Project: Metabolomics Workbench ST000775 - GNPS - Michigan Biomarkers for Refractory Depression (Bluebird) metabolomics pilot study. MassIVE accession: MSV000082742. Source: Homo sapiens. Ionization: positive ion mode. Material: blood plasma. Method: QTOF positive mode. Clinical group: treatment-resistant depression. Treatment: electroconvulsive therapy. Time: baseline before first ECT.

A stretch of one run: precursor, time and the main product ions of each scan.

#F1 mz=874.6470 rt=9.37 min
195.0354 7
217.0181 48
575.5134 2
680.6197 98
874.6494 100

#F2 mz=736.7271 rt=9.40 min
59.0636 9
179.0012 7
431.2835 10
437.3643 10
439.3847 6
463.3809 10
549.4893 7
577.5191 17
603.5338 5
619.6494 6
637.6697 29
701.5750 33
719.5823 9
736.7278 100

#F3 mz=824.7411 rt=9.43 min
184.0722 3
264.2694 20
280.2616 2
502.4989 13
525.3871 4
537.4733 5
544.5201 2
551.4854 4
551.5095 6
579.4982 3
601.5148 11
765.5881 5
806.7347 90
824.7324 100

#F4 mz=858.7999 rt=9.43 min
59.0621 4
184.0744 6
195.0352 13
547.4702 7
571.4897 3
573.4947 4
599.5006 13
601.5176 2
763.4977 5
775.5349 4
782.7474 3
793.5397 3
793.5688 3
858.7940 100

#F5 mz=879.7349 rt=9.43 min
59.0640 7
184.0701 8
217.0273 2
606.5587 3
685.5499 100
685.6553 5
819.4250 5
819.5313 2
819.6606 4
820.6023 2
821.6821 6
844.7436 3
862.6754 5
862.7483 4

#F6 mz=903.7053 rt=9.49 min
59.0635 4
184.0703 2
195.0362 2
217.0148 2
253.0815 2
602.5134 2
603.5213 10
604.5370 21
604.5729 3
709.5552 50
843.6011 3
886.7075 2
886.7773 3
903.7126 100

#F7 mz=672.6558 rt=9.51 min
353.3133 1
363.3034 9
365.3194 12
369.3447 5
370.3489 2
381.3173 22
530.9958 2
619.5786 2
637.5569 2
655.4881 1
655.5784 2
670.4596 1
670.4914 1
672.6552 100

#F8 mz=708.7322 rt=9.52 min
59.0643 12
161.1279 4
295.2270 4
305.2491 3
367.3409 6
369.3496 64
370.3394 4
385.3310 5
663.5660 5
673.5957 22
673.6463 8
685.5373 6
691.4698 4
708.7295 100

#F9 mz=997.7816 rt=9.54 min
167.0706 3
289.2902 3
307.3006 3
427.3506 3
429.3731 42
430.3831 14
445.3664 79
446.3768 16
485.4091 3
488.4304 6
503.4233 10
504.4392 2
685.5522 3
997.7809 100

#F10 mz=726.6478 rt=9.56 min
59.0616 4
195.0371 3
453.3624 3
467.3901 2
467.4108 5
481.4291 12
495.4358 9
495.4572 4
509.4510 7
509.4655 3
509.4765 2
667.4875 2
685.4501 4
726.6569 100

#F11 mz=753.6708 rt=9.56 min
59.0634 15
195.0351 2
362.2602 2
369.3525 4
370.3457 4
480.3748 3
561.9120 3
694.5733 2
718.4875 1
735.4550 1
736.5921 1
736.6381 5
744.9544 3
753.6662 100

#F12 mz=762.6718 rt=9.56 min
100.1127 7
184.0740 16
367.3412 2
369.3540 32
465.4002 2
489.3924 3
491.4063 3
549.4791 2
551.5058 3
577.5123 3
680.6224 13
702.5952 2
744.7378 2
762.6653 100

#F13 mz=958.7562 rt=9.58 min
59.0620 12
195.0326 13
599.5037 22
623.4865 11
647.5077 100
649.5240 68
659.5350 10
661.4955 11
764.6103 9
851.5174 40
889.6668 12
898.6304 17
923.7053 11
923.7646 24

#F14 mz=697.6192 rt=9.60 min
59.0636 7
161.1386 3
195.0414 4
244.2260 2
369.3409 6
369.3619 2
370.3649 4
579.5416 4
579.5682 2
580.5420 4
582.5403 21
582.5698 8
662.6806 3
697.6161 100

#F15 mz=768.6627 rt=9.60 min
151.0750 13
184.0711 27
523.4777 8
579.5241 12
579.5616 9
686.5508 15
732.7168 22
733.6802 11
750.7224 15
750.7557 9
751.6193 15
751.6494 20
751.6719 11
768.6624 100

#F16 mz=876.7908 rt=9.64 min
184.0721 6
502.4958 4
577.5187 45
577.5705 3
603.5366 31
759.7172 3
759.7473 10
777.7678 4
817.6254 5
841.7559 4
858.7667 12
858.8049 5
859.8032 7
876.8003 100

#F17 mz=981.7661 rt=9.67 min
221.0883 2
281.0488 4
291.2325 3
341.0185 2
355.0727 5
415.0414 2
429.0935 5
429.3757 12
430.3858 3
503.1129 2
787.6011 16
921.6483 3
964.7303 38
981.7780 100

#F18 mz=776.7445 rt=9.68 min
184.0733 3
236.2336 3
264.2686 19
446.2257 4
479.4128 5
502.5018 16
505.4351 5
520.5059 5
521.4441 3
533.4429 3
575.4988 12
716.4529 9
758.7392 100
759.6124 3

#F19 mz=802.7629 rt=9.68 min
184.0748 6
264.2664 15
502.5002 16
503.4026 3
505.4291 5
520.5002 4
520.5179 3
522.5180 9
545.4521 4
547.4777 4
573.4977 3
601.5165 19
784.7490 100
802.7573 64

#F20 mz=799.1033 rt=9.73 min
217.0181 57
393.0302 2
411.0467 100
587.0544 5
605.0695 37
799.1033 22

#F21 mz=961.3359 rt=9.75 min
59.0624 13
431.3089 29
457.3308 23
517.3485 18
615.4939 12
647.5098 8
649.5239 65
650.5170 62
652.5347 10
854.5106 9
901.7125 12
926.7621 15
943.7187 12
961.3380 100

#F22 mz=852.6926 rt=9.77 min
184.0752 8
264.2703 7
493.3888 5
537.4901 6
551.4890 5
579.5284 7
793.6212 5
794.6049 8
801.6325 5
817.6808 10
834.7210 5
834.7759 17
835.7903 7
852.7028 100

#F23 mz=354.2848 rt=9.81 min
59.0506 13
87.0438 7
103.0745 44
119.0691 7
148.8953 6
163.1315 14
175.1331 30
195.0357 5
233.9964 7
273.2589 7
293.9983 10
337.2116 4
337.2697 4
354.2841 100

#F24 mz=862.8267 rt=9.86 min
59.0619 4
547.4725 2
549.4796 3
551.4968 2
563.4611 3
565.4926 2
575.5037 43
577.5216 5
601.5212 3
603.5290 18
844.8098 2
845.7180 2
845.7682 2
862.8220 100

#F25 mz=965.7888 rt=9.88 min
88.0772 2
429.3704 50
430.3807 4
445.3675 15
446.3735 1
485.4156 1
503.4322 2
604.5465 1
653.5434 2
654.5429 2
771.6210 3
771.6512 6
847.6614 1
965.7802 100

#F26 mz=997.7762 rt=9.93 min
195.0379 3
429.3725 100
445.3676 9
997.7614 50

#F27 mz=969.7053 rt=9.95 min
195.0363 18
203.1819 8
337.2746 14
338.2767 7
622.4921 13
623.5041 63
624.5058 97
647.5028 39
648.5045 100
649.5199 12
650.5220 32
671.5120 7
672.5106 18
952.7460 50

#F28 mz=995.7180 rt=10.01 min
116.9684 5
195.0355 100
337.2741 5
599.5005 6
623.5057 6
647.5023 27
648.5027 46
649.5172 44
650.5216 75
674.5156 9
698.5164 9
849.6883 8
850.6989 6
978.7576 25

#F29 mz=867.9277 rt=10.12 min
547.4890 34
559.4632 21
561.4636 23
563.7795 37
563.7984 85
564.7911 100
565.8019 58
568.5538 29
579.5189 82
580.5256 86
611.8635 29
611.8857 34
612.8732 65
807.6453 23

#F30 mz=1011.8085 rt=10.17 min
59.0631 4
195.0373 2
445.3598 2
853.6815 2
853.7172 2
926.7276 45
929.7412 4
951.7184 24
951.7745 2
952.7007 4
953.7347 6
953.7714 3
967.7276 2
1011.8009 100

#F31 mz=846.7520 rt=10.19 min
237.2217 5
263.2372 12
313.2739 5
547.4680 76
549.4831 100
573.4833 93
575.4986 90
577.5138 5
601.5146 76
603.5306 5
811.7133 9
829.7234 42
844.0370 8
846.7461 69

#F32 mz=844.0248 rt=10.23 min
184.0727 36
544.5096 21
544.5457 100
544.5706 34
546.5363 31
546.5829 21
547.4685 35
548.4456 21
577.5204 29
578.5359 65
599.4750 22
826.7657 82
826.8096 51
826.8325 26

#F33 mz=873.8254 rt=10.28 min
263.2377 13
573.4854 37
574.4880 52
575.4976 82
576.5009 100
577.5161 23
578.5176 34
599.4984 67
600.5017 96
601.5178 29
602.5175 46
838.7333 18
856.7388 94
870.9710 10

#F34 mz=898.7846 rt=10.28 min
263.2375 10
265.2531 5
337.2741 6
339.2894 7
575.5005 5
599.4984 83
601.5134 100
603.1238 6
603.5273 23
625.5115 4
863.7467 12
881.7523 78
895.8976 6
898.7764 68

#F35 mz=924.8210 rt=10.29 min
429.3722 100
445.3680 26
576.5021 27
577.5087 24
601.5160 25
602.5209 59
603.5248 61
604.5363 14
605.5402 15
624.5021 23
625.5081 32
626.5194 22
627.5251 33
907.7606 60

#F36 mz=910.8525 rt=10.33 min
262.2536 8
563.5013 12
577.5195 14
589.5173 100
591.5325 10
611.5016 23
612.6031 18
613.5156 26
623.5014 23
625.5182 15
630.6168 9
637.5169 12
892.8434 85
893.7526 44

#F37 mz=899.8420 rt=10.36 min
575.5002 24
576.5048 40
577.5176 23
578.5209 37
599.5012 61
600.5038 95
601.5162 71
602.5188 100
603.5338 32
604.5358 58
625.5162 23
626.5200 49
864.7490 18
882.7567 98

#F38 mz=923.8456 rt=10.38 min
311.2365 7
313.2716 4
575.4996 8
576.5049 14
577.5176 66
578.5204 100
602.5207 5
623.4998 14
624.5047 29
649.5161 15
650.5212 36
905.8499 4
906.7611 29
920.8243 5

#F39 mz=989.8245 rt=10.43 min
59.0641 4
195.0333 2
575.5180 4
795.6165 3
904.6937 4
904.7786 3
907.7713 5
929.7101 100
930.7064 8
930.7459 3
931.7654 3
931.7790 3
944.8738 4
989.8148 60

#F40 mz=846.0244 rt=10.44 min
147.1170 13
184.0715 10
367.3395 13
369.3558 100
546.5464 43
546.5673 75
549.4807 20
573.4983 75
575.5393 12
577.5048 12
600.6110 30
828.7292 11
828.7828 42
828.8098 18

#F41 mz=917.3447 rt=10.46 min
610.9173 3
611.8784 25
612.8821 100
613.8887 78
614.8962 17
914.3995 4
917.3391 74

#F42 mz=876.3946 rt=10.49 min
263.2376 4
265.2506 3
575.5024 42
576.5048 88
577.5115 78
578.5198 87
579.5239 48
601.5179 40
602.5206 100
603.5242 60
604.5363 8
605.5381 5
858.7588 10
859.7622 16

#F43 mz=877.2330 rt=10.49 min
263.2365 3
575.5018 22
576.5054 78
577.5103 100
578.5201 78
579.5243 80
580.5254 6
601.5173 20
602.5209 75
603.5242 97
604.5303 14
605.5404 7
841.7482 3
859.7614 20

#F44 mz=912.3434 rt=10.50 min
591.5350 7
599.5005 4
601.5121 6
603.5273 6
606.8475 7
607.8531 87
608.8590 100
609.8662 86
610.8721 66
611.8792 48
612.8825 29
613.8893 11
894.8583 26
895.7756 4

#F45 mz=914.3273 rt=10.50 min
608.8590 8
609.8656 62
610.8713 67
611.8780 54
612.8835 34
613.8901 14
614.8901 2
895.8630 2
911.3949 2
914.3218 100

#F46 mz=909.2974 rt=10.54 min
603.5471 3
604.8292 11
605.8359 17
606.8359 10
606.8590 7
607.8484 15
608.8571 12
609.8519 5
609.8745 5
610.8685 8
611.8758 3
905.7535 27
905.8591 3
909.2974 100

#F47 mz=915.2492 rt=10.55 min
601.5165 3
609.8636 10
610.8713 92
611.8766 100
612.8832 61
613.8853 28
614.8953 3
615.5292 2
617.5434 3
632.6296 4
634.6481 3
896.8733 9
915.2443 2

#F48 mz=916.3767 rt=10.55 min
610.8645 12
611.8780 100
612.8842 92
613.8906 38
614.8939 5

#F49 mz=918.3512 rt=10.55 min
612.8851 16
613.8889 100
614.8954 16
918.3459 98

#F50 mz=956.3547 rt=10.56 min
59.0626 6
100.1135 4
603.5422 4
625.5217 5
673.4990 7
922.2938 6
939.7957 8
953.7296 12
956.3607 100

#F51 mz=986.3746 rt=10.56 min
88.0743 10
103.0869 3
602.6272 8
792.1691 3
868.8566 3
879.7443 9
956.7870 26
986.3851 100

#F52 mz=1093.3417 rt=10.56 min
116.9672 8
195.0363 86
237.0762 5
931.7747 12
997.7714 7
997.8168 7
998.7983 12
1027.8574 25
1028.8423 36
1033.7278 7
1057.8436 7
1058.8423 5
1075.6802 5
1093.3391 100

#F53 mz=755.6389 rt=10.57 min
59.0627 20
107.9643 1
370.3549 1
670.5119 1
670.5722 2
696.5939 3
738.5009 1
738.6044 2
753.2535 2
755.6450 100

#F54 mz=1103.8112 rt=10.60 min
116.9685 4
195.0360 81
881.7709 2
909.7722 2
1008.6135 2
1022.6135 3
1038.7017 3
1043.7247 2
1068.6642 2
1103.8209 100

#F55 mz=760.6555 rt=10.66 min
88.0770 36
184.0739 100
185.0718 4
566.5509 3
743.7172 3
758.1857 6
760.6657 62

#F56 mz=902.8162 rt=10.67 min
265.2528 7
339.2895 6
575.5013 11
577.5162 16
601.5139 46
603.5283 100
604.9310 6
605.1406 9
605.3329 5
605.5425 40
629.5466 25
885.7845 28
899.9172 5
902.8065 53

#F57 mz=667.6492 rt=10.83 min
135.1174 2
147.1171 3
161.1329 4
175.1483 2
243.2107 3
369.3510 75
370.3546 100

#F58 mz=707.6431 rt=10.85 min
59.0628 36
161.1353 1
184.0723 1
195.0353 2
203.1784 1
215.1745 1
259.2416 2
369.3504 11
370.3685 1
371.3523 1
592.5823 1
690.7081 2
690.7448 1
707.6401 100

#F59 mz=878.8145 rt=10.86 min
239.2372 3
265.2529 4
267.2684 2
551.5015 10
575.6699 2
577.5148 93
578.5218 3
579.5297 92
603.6104 3
605.5455 100
607.5596 2
861.7864 6
875.9929 6
878.8082 74

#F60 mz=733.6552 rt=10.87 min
59.0630 29
184.0804 3
716.5764 1
733.6547 100

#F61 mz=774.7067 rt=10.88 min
100.1133 40
184.0717 7
345.2027 4
345.2200 6
346.2130 9
364.2253 2
369.3484 6
370.3493 5
370.3733 3
445.2198 2
739.5770 3
772.2410 2
772.2998 2
774.7121 100

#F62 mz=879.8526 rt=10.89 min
552.5004 4
577.5172 55
578.5199 91
579.5323 55
580.5348 90
605.5479 55
606.5514 100
862.7876 4
876.9908 5

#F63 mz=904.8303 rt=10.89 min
265.2529 6
339.2891 3
341.3045 3
575.5004 4
577.5164 32
579.5312 3
603.5298 85
605.5447 100
607.1600 6
607.5589 21
631.5627 36
887.8016 15
901.9261 6
904.8236 78

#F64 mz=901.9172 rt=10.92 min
252.2690 6
600.4982 7
600.5997 5
601.5137 41
602.5208 100
602.6205 76
603.5343 28
604.5393 52
628.5339 6
883.7625 6
884.7650 17
884.7979 8
884.8220 6
884.8728 17

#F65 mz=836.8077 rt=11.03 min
537.5220 52
549.4869 2
551.4995 6
563.5388 100
565.5502 8
577.5146 12
591.5692 3
819.7778 12
836.7986 55

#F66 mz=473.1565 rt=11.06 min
116.9683 16
134.9790 3
195.0365 79
237.0834 100
279.0938 12
473.1567 22

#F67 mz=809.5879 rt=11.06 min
184.0744 3
321.2116 10
369.3519 41
370.3603 2
381.2323 12
538.4866 2
749.5715 100
750.5797 6
767.5770 5
809.5923 57

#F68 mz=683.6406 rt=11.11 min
59.0626 19
195.0351 10
341.0142 9
369.3471 16
370.3554 27
383.3662 52
384.3702 89
429.0925 11
579.5240 9
610.3997 9
623.3228 18
623.4299 10
666.4665 39
683.6379 100

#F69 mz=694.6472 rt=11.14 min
369.3508 45
370.3542 2
407.2571 3
579.5329 100
694.6506 15

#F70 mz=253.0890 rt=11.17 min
59.0628 39
88.9374 3
114.9522 2
116.9684 77
134.9781 6
152.9885 3
193.0014 2
195.0362 100
253.0876 13

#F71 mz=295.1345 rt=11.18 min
116.9679 55
134.9780 6
152.9878 3
195.0357 96
237.0828 100
295.1351 5

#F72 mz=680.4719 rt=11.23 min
439.2021 4
495.2651 21
551.3263 21
607.3881 29
663.4500 100
680.4818 12

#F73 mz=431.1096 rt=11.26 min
116.9681 16
134.9787 3
195.0360 71
237.0834 100
431.1095 8

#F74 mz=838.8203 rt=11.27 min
537.5192 16
551.5026 13
565.5496 100
579.5306 8
593.5831 5
761.4956 4
773.5329 3
778.6113 3
821.7990 11

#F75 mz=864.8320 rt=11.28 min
549.4892 2
563.5379 19
565.5515 84
577.5178 21
579.5328 4
591.5696 100
593.5848 9
605.5543 4
619.6024 3
847.8096 18
864.8278 95

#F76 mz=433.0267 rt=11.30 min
116.9682 14
149.0222 10
195.0357 47
196.0381 11
197.0394 13
217.0156 13
237.0809 15
238.0891 17
238.9996 100
239.0872 41
314.9833 15
398.3062 8
416.2574 11
433.0244 34

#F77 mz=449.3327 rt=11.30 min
59.0629 100
116.9676 9
195.0364 60
197.0413 17
217.0163 5
239.0087 7
253.0911 9
254.0907 11
254.9930 9
255.0884 6
389.0081 6
389.1939 6
414.2969 6
432.3407 6

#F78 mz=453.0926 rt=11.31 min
217.0178 29
259.0650 100
453.0909 26

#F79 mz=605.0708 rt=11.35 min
217.0165 100
411.0442 83
411.0953 2
605.0720 11

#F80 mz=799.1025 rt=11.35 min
217.0181 58
393.0378 4
411.0467 100
587.0616 5
605.0714 35
799.1027 17

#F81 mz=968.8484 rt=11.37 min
599.5029 12
601.5209 8
603.5310 3
603.5606 2
623.5517 3
669.6156 49
671.6284 100
671.6857 5
673.6318 5
695.6406 5
697.6122 2
951.8584 26
951.8913 12

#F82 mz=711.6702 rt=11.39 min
59.0619 36
59.0715 6
195.0363 14
369.3340 4
369.3458 7
410.3421 5
412.3186 4
437.3754 3
493.3733 5
517.4423 4
577.5038 4
709.3699 2
711.6602 100

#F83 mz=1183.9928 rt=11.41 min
429.3724 82
430.3806 3
445.3667 30
503.4187 2
1183.9905 100

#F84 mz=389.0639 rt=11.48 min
116.9682 29
134.9782 4
195.0360 100
371.0544 20
389.0648 7

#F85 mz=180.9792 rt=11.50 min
54.9884 18
61.0748 18
62.9300 11
64.9278 18
82.0612 16
92.9408 17
98.9759 100
120.9685 20
121.1219 25
122.9778 27
139.9714 11
152.0590 22
163.0655 23
180.9754 73

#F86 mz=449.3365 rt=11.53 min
59.0631 100
116.9670 13
149.0228 9
195.0358 58
196.0345 14
197.0451 8
255.0941 8
255.1819 8
292.9900 7
361.0291 14
388.9336 26
388.9796 8
431.3055 10
449.3336 97

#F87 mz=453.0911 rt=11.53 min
217.0177 33
259.0634 100
453.0943 28

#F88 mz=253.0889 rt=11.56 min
59.0630 41
88.9373 3
114.9523 3
116.9685 71
134.9781 6
152.9891 3
193.0028 2
195.0361 100
253.0896 13

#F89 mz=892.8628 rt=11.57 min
369.3551 5
549.4881 6
575.3817 5
577.5109 9
591.5640 5
593.5845 48
619.5962 66
621.6133 16
647.6302 16
827.6624 18
845.6713 6
857.7174 13
875.7158 6
892.8495 100

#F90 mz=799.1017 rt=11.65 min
217.0179 61
393.0344 3
411.0466 100
587.0632 4
605.0739 32
799.1016 18

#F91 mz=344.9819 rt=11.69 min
59.0610 15
104.9937 32
105.0301 8
138.9715 5
180.9775 12
181.0142 58
199.0205 7
225.0098 7
241.0756 13
262.9838 100
285.0047 10
285.0642 10
328.0788 92
328.2222 13
